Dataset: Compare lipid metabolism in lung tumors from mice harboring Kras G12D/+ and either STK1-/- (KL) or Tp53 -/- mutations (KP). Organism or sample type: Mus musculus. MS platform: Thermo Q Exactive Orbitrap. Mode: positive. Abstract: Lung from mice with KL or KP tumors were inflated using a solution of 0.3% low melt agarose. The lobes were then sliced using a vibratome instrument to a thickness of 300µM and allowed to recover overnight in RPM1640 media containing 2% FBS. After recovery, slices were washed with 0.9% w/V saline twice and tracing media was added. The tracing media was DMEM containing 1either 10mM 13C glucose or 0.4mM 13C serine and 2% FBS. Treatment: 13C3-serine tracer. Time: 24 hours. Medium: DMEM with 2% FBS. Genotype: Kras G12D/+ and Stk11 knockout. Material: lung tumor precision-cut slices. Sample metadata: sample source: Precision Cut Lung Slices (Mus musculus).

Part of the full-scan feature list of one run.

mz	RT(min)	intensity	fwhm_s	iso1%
331.155	5.61	1.8e6	5	15
381.251	5.61	9.0e5	4	23
402.343	5.62	1.1e6	3	21
458.180	5.63	5.7e5	6	27
279.232	5.65	4.1e6	8	20
646.473	5.65	1.9e6	5	31
685.583	5.66	1.8e6	5	38
376.305	5.66	1.5e6	7	25
357.310	5.66	6.5e5	9	-
337.235	5.67	1.7e6	11	-
289.180	5.67	1.0e6	11	19
441.368	5.67	6.6e5	11	31
284.189	5.67	5.9e5	4	10
332.279	5.67	5.2e6	7	19
297.242	5.67	3.1e6	8	22
602.447	5.67	2.0e6	6	29
270.315	5.68	2.5e6	7	18
311.126	5.68	2.3e6	7	-
599.263	5.68	6.3e5	6	32
289.144	5.68	5.4e5	5	-
594.160	5.69	1.4e6	5	30
271.274	5.70	2.4e6	8	16
558.421	5.71	2.1e6	5	27
288.253	5.74	3.5e6	6	17
371.326	5.74	7.2e5	8	24
321.149	5.74	6.7e5	6	20
388.305	5.74	6.6e5	6	19
309.182	5.74	5.9e5	6	16
514.395	5.75	2.1e6	6	25
660.489	5.75	7.0e5	8	-
303.232	5.79	1.6e6	6	20
470.369	5.80	2.0e6	6	25
449.335	5.81	4.9e5	4	24
427.353	5.81	1.9e6	5	25
327.078	5.81	1.6e6	5	19
572.436	5.83	1.1e6	7	30
419.316	5.84	7.7e5	5	50
434.311	5.84	7.0e5	5	18
279.195	5.84	4.8e5	9	18
426.342	5.85	1.9e6	6	15
397.303	5.85	1.1e6	5	46
323.267	5.86	2.4e6	6	18
328.215	5.86	2.4e6	5	15
355.152	5.86	2.3e6	6	14
614.181	5.86	1.6e6	10	33
676.234	5.86	1.3e6	8	42
669.179	5.86	6.6e5	8	43
601.562	5.86	6.2e5	4	34
333.170	5.86	5.5e5	5	14
350.305	5.87	1.3e6	13	23
366.777	5.87	5.3e5	5	38
528.410	5.88	1.3e6	7	25
352.321	5.88	1.2e6	11	24
375.290	5.88	1.1e6	5	36
734.569	5.88	6.8e5	16	-
688.520	5.88	1.0e6	6	40
748.541	5.88	7.1e5	5	24
674.135	5.88	6.5e5	7	43
291.195	5.89	1.8e6	5	18
386.326	5.89	1.4e6	22	-
698.179	5.89	1.3e6	10	36
256.144	5.89	8.9e5	5	13
430.888	5.89	5.3e5	7	-
432.885	5.89	4.9e5	6	-
350.236	5.89	4.8e5	5	17
644.494	5.90	2.5e6	5	34
382.316	5.90	1.3e6	6	16
724.450	5.91	1.8e6	5	34
355.284	5.91	1.2e6	9	22
600.468	5.92	5.2e6	5	30
680.424	5.92	2.5e6	5	31
354.300	5.92	6.7e5	6	26
377.196	5.93	4.2e6	5	17
636.398	5.93	3.2e6	5	28
372.241	5.93	2.7e6	5	15
297.240	5.93	2.4e6	5	16
399.178	5.93	1.6e6	6	15
484.384	5.93	1.5e6	7	22
704.515	5.93	1.5e6	5	38
341.305	5.93	1.2e6	24	-
561.397	5.93	5.8e5	6	31
388.342	5.93	4.9e5	9	31
517.370	5.94	1.4e6	6	25
592.372	5.94	3.7e6	5	30
473.344	5.95	2.4e6	5	26
407.336	5.95	2.4e6	5	23
341.266	5.95	1.6e6	5	19
451.362	5.95	5.2e5	5	24
429.318	5.96	3.7e6	6	24
660.489	5.96	2.5e6	6	39
443.267	5.96	1.3e6	5	20
321.263	5.96	1.0e6	7	23
480.271	5.96	6.9e5	5	19
338.290	5.96	6.1e5	6	18
509.275	5.96	4.9e5	5	25
465.249	5.97	4.5e6	5	22
399.241	5.97	2.1e6	5	21
385.292	5.97	1.9e6	5	22
440.358	5.97	1.5e6	7	25
443.205	5.97	1.4e6	5	17
524.297	5.97	6.8e5	5	22
487.231	5.97	6.8e5	5	25
366.300	5.98	2.9e6	8	23
368.316	6.00	1.7e6	30	-
509.335	6.00	5.4e5	5	29
616.463	6.01	4.2e6	5	30
384.310	6.01	1.0e6	18	23
406.292	6.01	5.4e5	30	-
277.237	6.01	1.6e6	7	16
437.373	6.01	1.5e6	5	31
343.154	6.01	1.1e6	6	22
365.136	6.01	7.6e5	6	22
283.263	6.01	5.2e5	18	-
269.247	6.03	8.3e5	6	18
396.332	6.04	1.2e6	8	21
274.274	6.04	7.6e5	7	19
572.437	6.05	4.9e6	5	30
288.253	6.05	2.2e6	6	18
335.165	6.05	1.6e6	7	18
299.258	6.05	1.6e6	32	-
441.368	6.06	3.1e6	5	27
357.147	6.06	1.2e6	8	19
490.293	6.06	7.3e5	5	27
297.242	6.06	7.2e5	22	18
463.350	6.06	6.0e5	5	33
413.230	6.08	1.2e6	5	20
408.308	6.08	9.1e5	17	25
528.411	6.10	4.2e6	5	30
440.268	6.10	8.7e5	5	19
335.279	6.10	7.6e5	8	19
352.306	6.11	5.1e5	8	21
299.269	6.12	9.4e5	8	21
586.301	6.15	7.9e5	5	25
484.384	6.15	4.1e6	5	26
546.309	6.15	2.1e6	5	26
564.319	6.15	9.2e5	5	25
390.298	6.15	5.2e5	11	20
321.240	6.16	1.0e6	25	19
291.253	6.17	8.4e5	8	17
489.298	6.19	2.6e6	7	20
355.224	6.19	2.2e6	5	19
316.284	6.20	1.1e6	7	18
417.336	6.21	3.7e6	5	27
359.186	6.21	1.3e6	5	16
381.168	6.21	5.0e5	4	16
440.358	6.22	3.8e6	5	22
354.231	6.22	3.7e6	5	16
421.232	6.22	2.0e6	5	21
299.162	6.22	9.1e5	5	14
533.336	6.22	8.9e5	5	24
289.154	6.22	1.8e6	6	13
337.273	6.23	9.2e5	6	22
383.204	6.24	1.4e6	5	19
259.154	6.24	1.3e6	6	15
382.295	6.24	8.1e5	14	-
378.248	6.24	5.1e5	6	24
313.143	6.25	2.2e6	6	21
335.125	6.25	1.0e6	5	21
422.287	6.25	5.3e5	13	23
498.285	6.26	1.2e6	5	22
289.273	6.26	5.2e5	4	16
627.292	6.26	4.9e5	5	32
459.354	6.26	4.7e5	14	22
458.292	6.27	2.2e6	5	23
476.303	6.27	2.0e6	5	24
304.289	6.27	1.1e6	5	20
440.282	6.27	1.0e6	5	27
603.292	6.27	9.7e5	5	33
361.273	6.27	8.3e5	5	25
526.431	6.27	5.7e5	5	27
621.303	6.27	5.3e5	5	37
482.405	6.28	8.3e5	5	27
385.273	6.28	7.6e5	5	23
718.530	6.28	7.3e5	5	36
379.305	6.28	7.1e5	5	20
396.332	6.29	3.0e6	6	21
339.157	6.29	1.5e6	5	13
438.378	6.29	8.7e5	5	25
492.308	6.29	7.5e5	6	28
330.264	6.29	7.3e5	6	14
387.321	6.29	6.3e5	5	22
301.141	6.29	3.3e6	7	16
474.309	6.29	1.1e6	5	23
281.247	6.29	1.0e6	9	18
394.352	6.29	8.7e5	5	19
350.326	6.29	8.1e5	5	19
333.300	6.29	7.8e5	5	19
518.335	6.29	7.1e5	5	24
430.283	6.29	6.4e5	5	17
273.185	6.30	3.5e6	6	20
305.247	6.30	9.7e5	5	21
490.290	6.30	7.8e5	5	-
263.237	6.30	5.0e5	16	20
339.289	6.32	1.1e6	7	22
674.504	6.33	1.1e6	6	36
371.164	6.33	5.9e5	4	22
596.355	6.34	2.3e6	4	27
344.225	6.34	6.0e5	7	22
349.180	6.35	1.5e6	8	20
335.279	6.35	1.9e6	6	19
